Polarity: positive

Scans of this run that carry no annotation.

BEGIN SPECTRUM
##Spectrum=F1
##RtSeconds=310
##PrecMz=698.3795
Product m/z	abundance
95.083	15.0
163.034	15.6
184.070	18.9
197.116	19.5
199.131	21.6
215.126	71.9
259.149	15.9
267.157	18.3
695.352	21.9
695.439	24.5
695.880	27.2
696.327	14.4
696.389	22.2
698.377	100.0
END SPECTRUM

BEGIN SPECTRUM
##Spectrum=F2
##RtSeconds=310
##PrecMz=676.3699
Product m/z	abundance
125.091	38.5
199.135	31.9
215.124	100.0
231.032	28.6
232.128	27.5
239.160	28.6
321.237	27.5
339.261	28.0
673.356	29.1
673.399	47.3
673.854	29.7
673.897	43.4
674.349	62.6
674.384	61.0
END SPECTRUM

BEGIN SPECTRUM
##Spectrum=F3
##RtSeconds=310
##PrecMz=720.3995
Product m/z	abundance
89.060	21.7
184.070	16.9
215.126	83.1
216.128	30.0
259.148	18.6
271.128	22.8
403.196	17.9
407.238	17.2
563.324	19.7
716.880	24.5
717.402	49.0
717.910	43.5
718.398	46.9
720.410	100.0
END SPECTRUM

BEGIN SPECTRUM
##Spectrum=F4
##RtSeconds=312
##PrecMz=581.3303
Product m/z	abundance
89.059	14.9
133.083	16.1
138.063	12.8
157.104	14.0
199.132	12.2
249.050	13.4
397.181	17.0
397.216	12.8
545.414	15.2
578.343	13.1
579.310	40.2
579.351	71.4
579.389	19.9
581.330	100.0
END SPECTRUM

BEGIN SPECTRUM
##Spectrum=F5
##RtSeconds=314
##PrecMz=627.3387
Product m/z	abundance
89.059	14.0
163.113	17.5
171.100	19.2
213.115	12.0
215.126	17.0
227.127	27.7
303.125	13.2
478.001	12.7
609.307	13.7
624.032	100.0
624.340	13.9
624.379	14.2
625.045	12.3
625.316	36.3
END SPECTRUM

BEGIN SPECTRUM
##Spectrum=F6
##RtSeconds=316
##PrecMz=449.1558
Product m/z	abundance
99.046	14.1
133.084	9.6
145.102	11.2
243.171	11.0
271.178	12.6
363.055	9.6
392.313	10.7
403.121	20.2
405.160	13.2
407.350	10.7
421.137	30.6
424.146	11.0
426.138	100.0
444.150	69.4
END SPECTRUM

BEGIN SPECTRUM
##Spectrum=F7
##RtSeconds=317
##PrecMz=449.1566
Product m/z	abundance
245.141	9.9
325.278	11.6
383.103	10.8
385.117	16.3
387.131	8.7
403.126	15.6
421.133	30.5
426.139	100.0
427.142	23.0
428.166	10.7
444.149	89.3
445.152	26.1
446.153	24.2
447.262	9.8
END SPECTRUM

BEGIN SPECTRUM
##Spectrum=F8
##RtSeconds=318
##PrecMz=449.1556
Product m/z	abundance
171.118	9.7
401.136	9.5
403.129	14.7
408.129	10.6
421.132	28.9
424.147	9.5
426.137	100.0
427.145	22.0
428.140	15.7
428.180	11.0
442.163	9.7
444.152	87.9
445.157	12.5
447.235	14.7
END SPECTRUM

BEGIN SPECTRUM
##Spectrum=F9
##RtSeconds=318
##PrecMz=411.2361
Product m/z	abundance
113.080	12.4
161.095	12.4
174.073	11.7
201.149	17.2
279.172	12.1
311.054	11.7
335.165	21.4
352.288	13.1
357.722	13.8
371.194	13.1
387.036	11.7
389.200	20.3
390.203	18.3
411.230	100.0
END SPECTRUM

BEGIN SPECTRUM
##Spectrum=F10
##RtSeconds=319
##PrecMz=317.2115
Product m/z	abundance
107.084	25.1
131.092	13.8
137.132	14.1
149.055	12.1
163.113	14.1
181.105	14.7
197.123	12.1
253.198	14.4
263.238	11.5
281.246	17.3
282.281	14.4
299.250	13.5
315.163	13.5
317.214	100.0
END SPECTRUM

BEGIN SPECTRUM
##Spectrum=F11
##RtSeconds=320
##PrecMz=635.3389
Product m/z	abundance
121.063	7.4
145.099	8.4
169.125	7.9
191.108	7.9
319.228	14.2
337.099	7.3
448.242	8.1
473.132	8.1
475.233	7.4
542.329	7.9
632.355	8.6
632.872	10.5
633.373	39.6
635.337	100.0
END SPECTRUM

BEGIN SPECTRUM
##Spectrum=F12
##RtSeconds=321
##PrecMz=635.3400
Product m/z	abundance
115.057	9.3
177.114	10.4
199.132	22.7
249.110	17.9
319.217	11.7
335.218	9.3
339.277	8.4
475.223	9.5
632.354	22.2
632.412	13.0
632.874	9.9
633.364	44.3
633.414	22.5
635.344	100.0
END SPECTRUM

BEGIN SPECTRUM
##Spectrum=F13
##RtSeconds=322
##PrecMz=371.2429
Product m/z	abundance
81.068	13.6
83.082	9.5
106.085	9.4
107.093	8.1
125.093	14.0
127.105	10.5
171.106	6.7
189.104	6.3
227.130	12.2
297.232	5.9
341.177	6.7
351.360	5.7
369.261	10.5
371.244	100.0
END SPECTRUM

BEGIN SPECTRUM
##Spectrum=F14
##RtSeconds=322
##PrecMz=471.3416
Product m/z	abundance
137.133	17.4
145.102	19.4
222.977	26.3
285.183	28.3
321.142	22.3
351.127	32.8
369.133	18.6
388.152	24.7
405.160	100.0
423.174	19.8
428.178	33.2
453.343	29.6
468.299	24.3
469.296	24.7
END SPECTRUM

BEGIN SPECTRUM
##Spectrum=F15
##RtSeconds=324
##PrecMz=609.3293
Product m/z	abundance
133.099	6.3
155.108	4.3
211.138	4.9
215.128	7.7
253.105	3.8
401.234	4.0
409.230	4.2
421.216	10.7
437.198	4.2
537.294	3.8
600.336	4.2
607.317	5.7
607.414	10.4
609.325	100.0
END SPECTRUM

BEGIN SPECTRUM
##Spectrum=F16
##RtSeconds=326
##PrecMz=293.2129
Product m/z	abundance
81.080	5.8
95.053	6.5
125.055	5.8
151.109	7.6
163.111	5.6
166.970	5.8
168.991	5.6
177.129	6.7
210.071	6.5
223.129	10.5
227.972	6.0
242.133	6.2
275.158	5.8
293.210	100.0
END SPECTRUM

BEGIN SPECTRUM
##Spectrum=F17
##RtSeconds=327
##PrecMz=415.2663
Product m/z	abundance
119.086	5.9
151.011	5.3
165.089	6.6
175.117	6.9
183.101	5.1
219.102	6.5
299.058	9.2
339.211	6.2
357.127	6.9
390.212	6.2
412.991	6.3
413.241	6.9
413.279	5.9
415.265	100.0
END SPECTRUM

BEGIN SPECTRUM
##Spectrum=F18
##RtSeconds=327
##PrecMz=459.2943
Product m/z	abundance
125.067	4.3
137.137	5.1
171.138	7.1
290.148	5.7
301.218	6.1
331.227	5.7
366.137	5.8
381.131	5.7
415.214	5.4
441.338	6.6
444.373	4.3
457.219	5.4
457.322	12.6
459.293	100.0
END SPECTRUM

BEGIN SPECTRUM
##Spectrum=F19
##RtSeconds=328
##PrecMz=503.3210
Product m/z	abundance
151.074	6.6
197.125	8.6
339.261	6.9
373.215	8.3
375.240	7.1
431.088	8.4
435.152	9.9
440.159	9.8
458.131	7.9
459.160	16.0
500.284	14.0
501.291	14.8
501.336	12.3
503.320	100.0
END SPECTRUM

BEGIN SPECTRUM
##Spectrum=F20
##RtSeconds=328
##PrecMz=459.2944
Product m/z	abundance
93.070	8.6
135.121	7.8
137.131	7.4
182.130	9.2
389.177	7.6
403.158	8.4
421.329	8.6
423.329	8.0
440.150	11.5
443.324	7.6
457.270	9.2
457.314	19.5
457.360	9.8
459.294	100.0
END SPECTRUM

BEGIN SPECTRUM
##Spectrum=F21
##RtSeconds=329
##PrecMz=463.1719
Product m/z	abundance
289.089	15.6
313.197	16.2
325.279	15.3
400.125	21.7
417.136	17.5
422.147	15.0
433.165	17.2
435.155	29.0
438.150	22.6
440.151	57.7
442.196	19.8
458.164	100.0
460.169	17.2
461.260	20.1
END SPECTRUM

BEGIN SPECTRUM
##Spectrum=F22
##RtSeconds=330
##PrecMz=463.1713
Product m/z	abundance
397.114	12.0
422.147	21.8
425.284	14.7
435.144	18.2
436.142	12.5
438.155	11.2
440.154	100.0
441.158	20.1
442.149	15.6
443.322	10.9
458.165	90.2
459.172	26.5
460.169	17.6
461.278	17.9
END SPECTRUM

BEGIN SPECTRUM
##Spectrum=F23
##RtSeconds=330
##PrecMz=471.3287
Product m/z	abundance
99.078	6.2
121.098	6.9
147.083	8.4
214.167	5.8
218.167	9.3
235.047	6.2
279.240	7.5
336.674	5.6
369.139	7.8
387.152	5.8
405.162	12.6
445.699	6.4
469.320	28.8
471.329	100.0
END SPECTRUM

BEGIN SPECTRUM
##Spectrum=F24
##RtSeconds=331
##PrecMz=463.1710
Product m/z	abundance
191.070	7.4
397.120	14.7
417.143	9.9
420.128	6.6
422.146	7.1
435.147	24.5
440.155	100.0
441.156	18.7
442.193	7.8
457.172	6.8
458.163	60.8
459.172	19.5
460.166	7.3
463.175	10.3
END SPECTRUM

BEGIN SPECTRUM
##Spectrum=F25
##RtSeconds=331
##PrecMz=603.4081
Product m/z	abundance
125.096	3.1
163.111	3.2
275.160	3.3
335.229	2.7
425.351	2.9
535.308	3.8
547.339	3.0
583.341	3.4
600.320	5.4
600.359	5.2
601.293	3.0
601.388	20.4
601.837	3.6
603.408	100.0
END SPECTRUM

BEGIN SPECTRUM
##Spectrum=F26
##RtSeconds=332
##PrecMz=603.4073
Product m/z	abundance
145.106	3.9
177.113	4.3
219.137	3.7
227.133	3.7
287.143	3.2
349.194	4.1
382.167	3.5
415.232	4.5
572.349	3.3
583.339	3.9
600.332	5.9
600.376	9.5
601.383	19.6
603.406	100.0
END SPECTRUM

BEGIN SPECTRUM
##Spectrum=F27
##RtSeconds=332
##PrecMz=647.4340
Product m/z	abundance
133.087	6.7
139.110	6.8
163.076	8.9
203.107	5.9
372.172	6.0
379.250	7.5
509.849	6.2
626.384	5.8
627.380	5.8
644.389	7.4
644.488	7.0
644.881	8.5
645.414	30.0
647.433	100.0
END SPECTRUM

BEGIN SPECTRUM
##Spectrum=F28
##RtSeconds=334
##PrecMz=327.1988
Product m/z	abundance
91.053	28.6
117.073	10.4
118.000	12.6
123.120	11.3
159.118	16.7
173.130	12.0
185.027	28.3
187.053	10.4
199.037	13.5
271.113	10.7
308.233	13.5
325.239	10.7
325.323	11.3
327.204	100.0
END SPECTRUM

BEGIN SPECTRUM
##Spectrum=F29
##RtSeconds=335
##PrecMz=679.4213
Product m/z	abundance
173.135	6.1
177.115	6.4
184.073	11.6
191.135	5.5
227.139	6.0
270.160	5.4
293.211	7.2
323.255	5.6
373.166	6.7
676.406	5.5
676.891	9.3
677.348	24.7
677.431	15.8
679.420	100.0
END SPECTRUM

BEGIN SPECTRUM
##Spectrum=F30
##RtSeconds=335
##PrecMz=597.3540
Product m/z	abundance
95.083	10.5
287.142	8.9
307.260	9.4
324.956	10.2
331.190	10.0
339.238	9.4
577.347	13.1
594.324	12.9
594.351	11.5
594.405	7.8
595.305	19.2
595.337	18.1
595.393	8.1
597.358	100.0
END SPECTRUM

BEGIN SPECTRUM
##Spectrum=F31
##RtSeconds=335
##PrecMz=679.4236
Product m/z	abundance
143.104	12.4
184.069	23.4
199.134	9.4
349.182	12.2
350.192	10.1
491.308	9.4
675.898	15.0
676.391	21.6
676.435	17.4
676.892	18.9
677.348	46.7
677.396	25.2
677.489	10.6
679.420	100.0
END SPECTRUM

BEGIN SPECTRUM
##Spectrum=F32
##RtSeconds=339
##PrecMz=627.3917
Product m/z	abundance
123.116	7.7
177.113	5.6
181.102	5.9
201.109	6.8
227.129	8.9
227.929	5.0
444.340	6.7
451.310	5.9
624.035	100.0
624.350	6.9
624.864	9.7
625.033	10.3
625.327	7.8
625.369	13.5
END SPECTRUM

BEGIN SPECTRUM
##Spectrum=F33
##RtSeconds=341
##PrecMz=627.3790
Product m/z	abundance
133.080	16.2
199.134	15.4
281.246	14.8
375.971	13.7
426.349	13.2
541.015	23.4
542.006	23.1
549.304	14.3
591.377	20.6
624.034	100.0
624.369	36.5
625.038	32.4
625.357	34.9
627.384	77.7
END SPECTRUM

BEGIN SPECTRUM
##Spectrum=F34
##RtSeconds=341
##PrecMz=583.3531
Product m/z	abundance
91.054	12.0
109.100	14.8
133.082	18.2
177.116	12.9
239.166	12.9
255.121	12.0
307.267	12.6
308.258	21.9
565.370	15.7
580.350	30.8
580.801	20.3
581.338	35.4
581.846	15.7
583.357	100.0
END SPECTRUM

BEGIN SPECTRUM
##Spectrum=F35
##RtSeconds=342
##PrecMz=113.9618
Product m/z	abundance
90.946	42.1
100.941	21.9
104.023	5.5
113.962	100.0
END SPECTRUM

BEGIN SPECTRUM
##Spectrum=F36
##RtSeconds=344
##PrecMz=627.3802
Product m/z	abundance
215.128	11.6
227.130	15.8
290.928	17.5
307.267	16.6
415.985	11.9
541.012	12.3
542.011	26.4
611.378	11.2
624.035	80.0
624.372	15.6
624.879	12.1
625.039	18.7
625.387	33.3
627.376	100.0
END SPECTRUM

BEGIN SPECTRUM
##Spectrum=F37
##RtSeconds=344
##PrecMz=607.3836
Product m/z	abundance
89.062	10.1
123.078	6.8
267.175	6.1
269.229	7.2
307.261	8.8
327.229	6.5
335.184	11.2
411.253	6.1
426.322	7.6
444.356	6.6
456.229	8.8
605.368	100.0
605.417	10.4
605.869	37.3
END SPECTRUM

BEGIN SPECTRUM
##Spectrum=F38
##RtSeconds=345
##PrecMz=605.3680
Product m/z	abundance
87.045	11.3
89.062	12.0
125.095	9.1
199.139	10.7
293.203	14.4
307.261	11.8
338.268	13.2
602.351	54.3
602.386	26.8
602.865	19.8
603.358	11.7
603.398	37.9
603.842	14.0
605.372	100.0
END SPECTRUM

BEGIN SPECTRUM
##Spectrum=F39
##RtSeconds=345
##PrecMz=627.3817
Product m/z	abundance
89.056	13.8
93.068	15.3
106.084	13.1
125.095	16.2
199.131	16.8
307.263	18.8
316.282	14.4
624.034	100.0
624.367	26.7
624.872	27.6
625.048	17.9
625.306	20.3
625.385	27.1
627.383	85.8
END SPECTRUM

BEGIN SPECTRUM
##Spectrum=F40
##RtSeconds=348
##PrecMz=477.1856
Product m/z	abundance
131.086	18.4
395.121	16.8
411.128	27.0
413.142	23.3
431.162	25.7
449.163	35.6
454.169	100.0
455.171	36.6
456.175	19.8
456.342	17.9
472.181	75.4
473.194	20.6
474.187	18.2
474.284	17.4
END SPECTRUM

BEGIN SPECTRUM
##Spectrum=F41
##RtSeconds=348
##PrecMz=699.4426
Product m/z	abundance
149.128	11.7
189.152	11.0
201.148	8.4
205.016	8.7
371.168	16.0
401.219	11.3
511.344	11.3
581.405	9.3
605.417	15.8
696.411	10.0
696.889	18.2
697.383	24.9
697.446	20.3
699.447	100.0
END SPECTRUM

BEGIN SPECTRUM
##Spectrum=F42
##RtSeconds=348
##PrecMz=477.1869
Product m/z	abundance
178.981	11.3
412.139	9.3
413.134	14.0
431.155	16.7
434.169	13.3
449.165	35.6
450.173	15.3
454.170	100.0
455.179	28.1
456.169	10.9
457.321	10.9
469.266	12.8
472.179	79.6
474.187	24.1
END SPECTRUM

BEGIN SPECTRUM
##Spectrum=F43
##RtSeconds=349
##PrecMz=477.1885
Product m/z	abundance
411.124	12.2
413.142	9.4
431.163	15.8
449.167	37.2
452.177	13.5
454.128	11.9
454.173	100.0
455.178	31.4
456.166	13.0
472.183	89.5
473.201	16.2
474.186	10.5
475.343	10.6
477.189	12.2
END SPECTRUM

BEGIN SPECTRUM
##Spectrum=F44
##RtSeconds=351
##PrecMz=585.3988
Product m/z	abundance
133.086	8.0
177.113	7.3
261.046	7.3
293.215	10.5
317.211	23.9
514.353	9.0
558.018	9.3
579.330	11.2
581.372	6.9
582.344	22.2
582.422	8.4
583.360	45.6
583.852	17.9
585.395	100.0
END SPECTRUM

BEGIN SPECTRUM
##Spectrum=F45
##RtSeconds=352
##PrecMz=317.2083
Product m/z	abundance
88.073	4.6
107.065	3.4
149.056	6.8
191.068	3.3
193.103	3.3
221.220	3.5
231.037	2.7
239.237	4.9
255.223	4.9
259.170	4.1
272.000	2.7
299.163	2.8
315.189	4.7
317.210	100.0
END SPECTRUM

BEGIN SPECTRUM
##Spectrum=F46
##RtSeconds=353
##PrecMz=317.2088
Product m/z	abundance
88.073	4.5
106.064	2.3
106.090	4.2
121.104	2.1
135.109	3.6
150.070	2.0
173.146	2.5
239.233	3.9
245.191	2.0
254.243	3.8
296.145	2.2
297.122	3.1
301.151	2.2
317.209	100.0
END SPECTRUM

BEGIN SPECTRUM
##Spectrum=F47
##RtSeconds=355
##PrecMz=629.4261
Product m/z	abundance
89.058	3.8
133.088	2.9
189.111	3.2
221.144	3.2
239.140	3.0
308.182	3.3
323.260	3.6
329.676	2.9
426.154	3.5
562.283	2.8
626.378	28.4
626.878	18.3
627.375	13.9
629.425	100.0
END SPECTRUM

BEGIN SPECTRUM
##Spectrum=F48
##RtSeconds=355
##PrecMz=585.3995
Product m/z	abundance
135.116	2.7
146.091	3.1
171.101	3.4
215.128	2.7
249.038	2.3
307.262	4.9
309.228	2.3
323.257	3.2
558.023	2.3
582.352	12.7
582.848	7.1
583.360	12.7
583.847	2.3
585.397	100.0
END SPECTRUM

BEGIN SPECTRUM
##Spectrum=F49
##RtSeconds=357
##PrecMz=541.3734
Product m/z	abundance
133.083	3.1
177.112	2.1
199.128	2.7
227.127	4.5
307.271	2.5
323.258	4.2
324.267	1.9
371.236	3.1
424.172	2.8
527.316	4.0
538.328	11.4
538.821	4.6
539.323	14.7
541.370	100.0
END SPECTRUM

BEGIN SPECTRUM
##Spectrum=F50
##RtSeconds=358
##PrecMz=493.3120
Product m/z	abundance
124.999	6.8
135.113	6.0
184.071	20.2
279.238	6.8
297.247	6.0
307.278	7.3
381.195	5.5
413.319	7.4
457.340	7.0
468.204	5.7
471.188	8.0
472.180	6.1
491.287	12.4
493.313	100.0
END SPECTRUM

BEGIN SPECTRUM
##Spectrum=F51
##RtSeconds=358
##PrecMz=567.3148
Product m/z	abundance
89.058	17.1
145.083	9.2
307.263	8.7
379.208	11.9
381.110	7.0
393.228	7.0
402.654	6.6
423.203	8.9
424.233	6.8
529.242	9.1
564.330	12.0
564.363	9.6
565.332	19.2
567.316	100.0
END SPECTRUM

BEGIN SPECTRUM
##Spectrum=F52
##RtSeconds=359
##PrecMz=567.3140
Product m/z	abundance
89.058	4.4
190.116	4.2
197.077	4.0
222.964	3.5
231.033	5.7
393.224	4.6
394.196	3.5
394.230	3.7
423.198	5.4
438.230	3.4
564.310	8.5
565.325	7.2
565.764	3.6
567.316	100.0
END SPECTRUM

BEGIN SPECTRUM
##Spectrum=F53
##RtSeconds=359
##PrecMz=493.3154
Product m/z	abundance
99.046	12.4
109.065	13.7
123.112	15.6
124.998	11.7
184.072	54.7
263.241	14.3
297.239	13.4
307.266	19.2
330.181	13.7
454.177	11.4
490.299	11.4
491.274	15.0
491.789	11.4
493.309	100.0
END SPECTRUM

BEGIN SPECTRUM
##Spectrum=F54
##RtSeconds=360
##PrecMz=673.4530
Product m/z	abundance
133.080	4.2
155.094	4.1
177.111	6.3
215.131	5.2
221.133	4.0
307.266	9.5
468.315	4.3
653.393	5.0
670.399	5.4
670.429	7.3
670.898	8.1
671.419	16.1
671.885	4.7
673.451	100.0
END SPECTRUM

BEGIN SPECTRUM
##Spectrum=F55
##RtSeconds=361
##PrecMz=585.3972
Product m/z	abundance
99.044	2.3
123.081	2.0
133.079	3.7
199.128	2.7
307.264	4.1
309.275	2.5
317.212	1.7
333.198	1.8
345.097	1.9
547.420	2.2
558.006	1.7
582.353	8.6
583.368	12.1
585.396	100.0
END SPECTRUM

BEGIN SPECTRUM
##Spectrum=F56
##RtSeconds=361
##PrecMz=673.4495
Product m/z	abundance
89.055	3.1
145.102	3.4
263.237	2.9
291.195	4.1
307.257	8.4
503.268	3.6
640.427	3.0
653.403	3.4
669.722	3.4
670.439	10.4
670.899	4.8
671.363	3.5
671.419	11.8
673.453	100.0
END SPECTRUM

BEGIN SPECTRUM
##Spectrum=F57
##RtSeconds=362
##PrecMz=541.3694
Product m/z	abundance
133.100	2.4
227.126	2.5
227.199	2.0
241.214	2.4
307.261	3.2
403.248	1.7
483.198	1.6
502.348	2.1
525.332	1.6
538.327	2.6
538.362	4.9
538.822	1.9
539.354	15.9
541.372	100.0
END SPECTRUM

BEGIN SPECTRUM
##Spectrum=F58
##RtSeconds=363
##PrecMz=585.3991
Product m/z	abundance
125.095	2.6
133.087	3.5
235.775	1.9
236.119	2.0
295.234	1.9
307.223	1.9
307.262	7.2
311.280	1.9
422.303	2.1
552.259	2.0
567.416	2.2
582.369	12.3
583.365	10.5
585.397	100.0
END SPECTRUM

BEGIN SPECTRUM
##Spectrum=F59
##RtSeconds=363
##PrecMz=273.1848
Product m/z	abundance
86.107	2.4
133.098	2.8
157.099	5.0
182.110	4.0
185.087	4.3
197.132	4.4
211.114	2.9
225.129	18.8
226.131	3.6
240.150	8.9
241.154	3.4
255.175	42.4
256.184	5.1
273.186	100.0
END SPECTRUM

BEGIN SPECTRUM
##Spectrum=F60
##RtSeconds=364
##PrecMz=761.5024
Product m/z	abundance
83.090	4.6
125.093	7.6
133.085	7.1
148.082	5.1
227.132	4.8
245.139	5.6
251.138	5.0
644.604	5.2
758.453	5.2
758.945	6.5
759.357	6.7
759.448	22.8
759.944	8.8
761.504	100.0
END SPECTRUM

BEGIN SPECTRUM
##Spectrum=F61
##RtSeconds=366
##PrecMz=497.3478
Product m/z	abundance
89.060	3.9
104.109	1.8
173.080	2.0
173.126	1.6
184.073	6.1
245.137	2.5
307.253	4.4
328.208	1.5
337.117	1.8
494.363	1.8
495.297	2.5
495.332	5.1
495.387	1.7
497.346	100.0
END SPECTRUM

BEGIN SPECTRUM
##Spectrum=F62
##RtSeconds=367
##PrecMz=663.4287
Product m/z	abundance
177.118	10.9
199.130	8.1
215.125	5.8
313.273	5.2
325.270	5.5
425.660	5.6
445.339	5.2
450.679	5.6
644.432	5.2
659.877	6.4
661.399	32.7
661.448	47.8
661.901	27.0
663.431	100.0
END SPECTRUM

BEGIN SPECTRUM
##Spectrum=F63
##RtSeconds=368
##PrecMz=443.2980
Product m/z	abundance
121.073	2.4
127.148	2.2
165.093	2.1
175.131	1.9
177.112	2.4
199.128	3.9
202.162	2.0
209.119	1.9
291.228	3.2
425.350	2.2
441.264	23.9
441.314	11.1
441.765	14.5
443.298	100.0
END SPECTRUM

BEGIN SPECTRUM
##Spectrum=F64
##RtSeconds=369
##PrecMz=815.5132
Product m/z	abundance
271.150	2.6
293.067	1.5
419.221	1.4
567.296	1.3
729.400	3.3
811.476	1.4
811.542	2.1
811.999	1.5
812.483	2.3
812.543	2.3
813.457	2.1
813.496	4.2
813.543	1.9
815.514	100.0
END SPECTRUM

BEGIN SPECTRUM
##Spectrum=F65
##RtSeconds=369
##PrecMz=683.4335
Product m/z	abundance
139.074	2.0
184.076	2.7
189.112	2.5
308.263	1.9
331.183	2.6
437.333	2.1
662.340	2.1
680.393	2.3
680.448	3.3
680.487	1.9
680.874	2.2
681.395	7.1
681.898	1.9
683.431	100.0
END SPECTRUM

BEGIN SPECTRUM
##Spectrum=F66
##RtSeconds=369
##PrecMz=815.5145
Product m/z	abundance
89.058	0.9
183.097	1.0
215.129	1.0
287.147	1.7
325.272	0.9
567.300	1.0
729.402	4.6
730.409	1.1
811.442	0.9
811.555	3.7
812.488	1.2
812.570	1.9
813.499	2.1
815.513	100.0
END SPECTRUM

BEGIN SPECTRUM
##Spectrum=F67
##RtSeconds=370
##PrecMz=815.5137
Product m/z	abundance
89.059	0.5
175.095	0.6
191.112	0.7
271.152	0.7
729.406	2.9
730.407	1.0
811.563	2.8
811.982	0.6
812.496	1.0
812.561	2.9
813.482	2.3
813.570	0.5
815.515	100.0
END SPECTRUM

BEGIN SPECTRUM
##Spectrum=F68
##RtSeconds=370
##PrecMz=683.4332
Product m/z	abundance
133.087	2.0
171.064	1.7
184.073	1.9
204.071	0.9
271.151	0.8
331.177	1.6
419.228	1.5
435.215	1.5
597.323	3.3
598.326	1.3
599.322	0.9
680.473	1.3
681.417	3.0
683.433	100.0
END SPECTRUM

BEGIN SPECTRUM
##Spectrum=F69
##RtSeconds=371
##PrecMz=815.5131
Product m/z	abundance
89.056	0.6
177.114	0.6
287.151	0.6
375.196	0.7
463.252	0.6
479.252	0.6
523.279	0.6
567.305	0.7
729.401	2.2
730.409	1.3
811.555	2.2
812.560	1.2
813.543	0.6
815.512	100.0
END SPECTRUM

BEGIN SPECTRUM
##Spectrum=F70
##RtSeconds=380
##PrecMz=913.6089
Product m/z	abundance
89.059	1.5
133.087	1.0
660.548	0.5
893.813	0.5
909.658	5.4
910.493	0.6
910.569	0.5
910.646	1.6
911.521	1.0
911.651	1.4
912.074	0.5
913.606	100.0
END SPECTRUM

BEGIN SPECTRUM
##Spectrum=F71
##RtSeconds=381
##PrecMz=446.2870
Product m/z	abundance
80.052	6.5
89.060	12.3
124.078	7.0
133.085	11.0
177.112	11.4
221.136	4.9
351.201	4.1
427.353	6.5
443.275	11.0
443.334	44.9
443.782	15.5
444.274	6.1
444.339	25.0
446.284	100.0
END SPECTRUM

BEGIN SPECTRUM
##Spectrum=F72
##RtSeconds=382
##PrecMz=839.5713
Product m/z	abundance
155.086	0.6
191.102	0.8
207.049	0.7
215.128	1.5
249.044	0.9
835.479	0.7
835.508	0.9
835.606	2.3
836.523	0.8
836.614	1.7
837.517	1.4
837.562	3.3
838.036	0.8
839.571	100.0
END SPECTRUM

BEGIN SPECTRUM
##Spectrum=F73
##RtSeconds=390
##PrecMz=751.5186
Product m/z	abundance
748.565	0.8
751.518	100.0
END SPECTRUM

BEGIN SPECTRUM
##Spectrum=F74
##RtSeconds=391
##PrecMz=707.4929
Product m/z	abundance
707.492	100.0
END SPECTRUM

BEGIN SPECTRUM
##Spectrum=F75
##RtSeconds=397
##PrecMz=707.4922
Product m/z	abundance
707.492	100.0
END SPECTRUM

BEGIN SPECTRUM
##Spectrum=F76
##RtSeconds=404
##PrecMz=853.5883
Product m/z	abundance
151.108	0.6
201.111	0.6
249.037	0.6
315.174	0.6
387.216	0.6
447.251	0.6
489.323	0.8
594.891	0.6
612.356	0.6
794.453	0.7
849.627	1.5
850.708	0.6
851.536	1.6
853.587	100.0
END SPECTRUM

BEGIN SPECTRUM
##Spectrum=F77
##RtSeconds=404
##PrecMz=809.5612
Product m/z	abundance
135.116	0.5
140.031	0.7
184.073	0.9
205.024	0.6
718.408	0.5
805.465	0.7
805.599	1.9
806.557	0.9
806.612	1.1
807.483	0.7
807.527	1.1
807.559	1.2
809.560	100.0
END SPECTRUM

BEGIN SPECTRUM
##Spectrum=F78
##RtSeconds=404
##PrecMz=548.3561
Product m/z	abundance
85.102	2.6
89.059	10.9
117.089	2.1
133.085	12.7
177.110	4.3
199.123	2.1
221.141	2.3
271.263	2.4
545.400	100.0
545.845	5.9
546.403	33.9
548.353	72.9
END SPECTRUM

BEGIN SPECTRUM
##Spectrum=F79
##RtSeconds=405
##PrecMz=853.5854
Product m/z	abundance
89.059	1.2
177.109	0.6
279.238	0.8
302.274	0.6
431.248	0.6
459.279	0.6
525.302	0.7
679.362	0.7
849.625	1.7
849.977	0.7
850.512	0.8
850.628	1.0
851.510	0.7
853.586	100.0
END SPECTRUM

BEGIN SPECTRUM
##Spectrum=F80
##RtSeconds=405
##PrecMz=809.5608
Product m/z	abundance
85.102	0.8
199.130	0.6
333.155	0.9
337.088	0.8
503.328	0.9
787.424	0.8
805.595	1.1
805.968	0.8
806.006	0.7
806.600	1.2
806.698	0.7
807.476	1.2
807.544	1.8
809.560	100.0
END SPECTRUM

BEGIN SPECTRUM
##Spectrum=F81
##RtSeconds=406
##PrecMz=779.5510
Product m/z	abundance
205.015	1.1
270.315	1.1
475.273	3.6
477.273	0.8
479.272	1.0
521.389	0.8
775.365	0.8
775.490	2.5
775.589	1.3
775.995	3.0
776.507	0.8
777.015	1.2
777.534	2.1
779.550	100.0
END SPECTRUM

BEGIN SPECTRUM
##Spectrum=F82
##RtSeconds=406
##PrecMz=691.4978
Product m/z	abundance
133.083	1.7
177.110	2.0
205.014	1.6
270.315	1.9
387.220	7.3
388.224	1.7
542.307	2.3
687.439	2.9
687.940	9.2
688.443	9.1
688.951	3.4
689.439	2.7
689.478	5.1
691.498	100.0
END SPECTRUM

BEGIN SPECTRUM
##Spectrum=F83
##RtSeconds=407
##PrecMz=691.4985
Product m/z	abundance
177.114	2.1
205.018	1.8
283.260	1.2
387.220	3.5
388.213	1.1
542.315	2.0
542.824	1.3
687.439	2.8
687.945	12.6
688.439	8.0
688.933	2.8
689.438	1.0
689.483	3.5
691.496	100.0
END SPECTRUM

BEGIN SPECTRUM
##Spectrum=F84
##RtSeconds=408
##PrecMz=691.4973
Product m/z	abundance
89.059	1.5
133.087	0.9
179.000	2.2
205.017	1.4
249.045	1.1
283.263	1.2
387.216	2.4
542.301	1.3
687.433	2.8
687.942	11.3
688.440	4.7
688.940	2.0
689.466	3.5
691.498	100.0
END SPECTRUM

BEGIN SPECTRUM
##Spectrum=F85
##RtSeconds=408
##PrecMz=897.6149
Product m/z	abundance
184.074	1.1
893.655	1.9
894.583	0.7
894.662	0.9
895.584	0.9
897.612	100.0
END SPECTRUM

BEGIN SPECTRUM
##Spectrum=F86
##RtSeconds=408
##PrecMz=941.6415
Product m/z	abundance
136.084	0.5
215.123	0.6
227.130	0.6
636.389	0.7
937.608	0.6
937.692	2.6
938.682	1.3
939.619	0.8
941.640	100.0
END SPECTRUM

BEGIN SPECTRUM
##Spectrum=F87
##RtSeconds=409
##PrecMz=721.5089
Product m/z	abundance
133.085	1.0
177.111	0.7
184.070	0.9
205.013	0.8
355.227	0.6
509.811	0.8
680.403	0.7
704.418	0.7
718.454	0.6
718.554	0.8
719.427	1.2
719.461	1.0
719.500	0.9
721.508	100.0
END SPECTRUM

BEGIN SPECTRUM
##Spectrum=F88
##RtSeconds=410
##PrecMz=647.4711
Product m/z	abundance
89.059	2.0
133.082	1.0
177.112	1.8
205.024	1.0
215.127	1.0
249.045	0.8
270.317	1.0
643.420	1.3
643.914	12.3
644.416	8.4
644.514	1.2
644.917	2.8
645.453	3.2
647.471	100.0
END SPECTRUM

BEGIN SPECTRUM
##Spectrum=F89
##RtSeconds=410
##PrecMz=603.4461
Product m/z	abundance
85.100	0.9
89.058	1.1
133.087	2.1
221.128	1.0
243.128	0.9
262.042	1.2
445.361	1.0
445.393	0.8
583.490	0.8
599.887	10.3
600.392	6.8
600.888	2.7
601.430	2.6
603.443	100.0
END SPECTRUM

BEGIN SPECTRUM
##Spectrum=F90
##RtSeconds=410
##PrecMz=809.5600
Product m/z	abundance
805.538	1.0
805.607	1.3
806.520	0.6
806.602	1.0
807.538	1.0
809.560	100.0
END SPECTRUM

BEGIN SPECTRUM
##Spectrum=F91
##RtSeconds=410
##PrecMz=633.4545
Product m/z	abundance
89.058	1.2
133.084	1.1
177.109	2.2
184.073	1.3
249.039	1.0
257.250	0.8
264.199	1.3
607.365	0.8
615.361	1.1
625.919	0.7
627.348	0.7
630.356	0.8
631.433	2.2
633.454	100.0
END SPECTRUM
